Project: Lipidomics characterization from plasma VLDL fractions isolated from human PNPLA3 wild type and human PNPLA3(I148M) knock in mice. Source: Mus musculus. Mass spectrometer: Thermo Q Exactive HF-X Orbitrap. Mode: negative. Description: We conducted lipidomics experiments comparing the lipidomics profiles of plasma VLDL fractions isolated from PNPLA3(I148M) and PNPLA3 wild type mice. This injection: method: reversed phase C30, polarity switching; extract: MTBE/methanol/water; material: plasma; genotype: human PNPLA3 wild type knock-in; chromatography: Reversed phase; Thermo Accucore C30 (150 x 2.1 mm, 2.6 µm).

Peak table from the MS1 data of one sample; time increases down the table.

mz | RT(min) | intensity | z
253.089 | 18.60 | 7.8e4 | -
709.647 | 18.61 | 1.1e5 | -
550.945 | 18.63 | 8.1e4 | -
278.111 | 18.64 | 8.9e4 | -
404.095 | 18.64 | 8.6e4 | -
399.960 | 18.64 | 8.2e4 | -
656.887 | 18.64 | 7.6e4 | -
306.919 | 18.66 | 1.2e5 | -
425.401 | 18.66 | 9.5e4 | -
241.095 | 18.66 | 9.3e4 | -
238.008 | 18.66 | 7.6e4 | -
731.623 | 18.67 | 9.3e4 | -
581.554 | 18.67 | 9.3e4 | -
342.053 | 18.67 | 8.0e4 | -
793.630 | 18.68 | 8.0e4 | -
529.473 | 18.68 | 5.3e4 | -
317.966 | 18.70 | 1.0e5 | -
257.125 | 18.70 | 6.8e4 | -
248.950 | 18.73 | 2.1e5 | -
224.950 | 18.73 | 1.6e5 | -
238.932 | 18.73 | 8.6e4 | -
736.586 | 18.73 | 7.1e4 | -
640.811 | 18.73 | 6.9e4 | -
624.604 | 18.73 | 6.7e4 | -
279.010 | 18.74 | 7.8e4 | -
512.477 | 18.74 | 7.7e4 | -
497.440 | 18.74 | 7.0e4 | -
229.108 | 18.74 | 5.6e4 | -
581.533 | 18.76 | 7.4e4 | -
723.687 | 18.76 | 7.1e4 | -
313.047 | 18.77 | 1.2e5 | -
292.090 | 18.77 | 8.2e4 | -
344.091 | 18.77 | 5.7e4 | -
384.949 | 18.79 | 1.5e5 | -
266.911 | 18.79 | 9.9e4 | -
245.989 | 18.80 | 1.2e5 | -
345.983 | 18.80 | 8.4e4 | -
213.099 | 18.80 | 6.1e4 | -
582.882 | 18.80 | 5.3e4 | -
719.587 | 18.82 | 1.1e5 | -
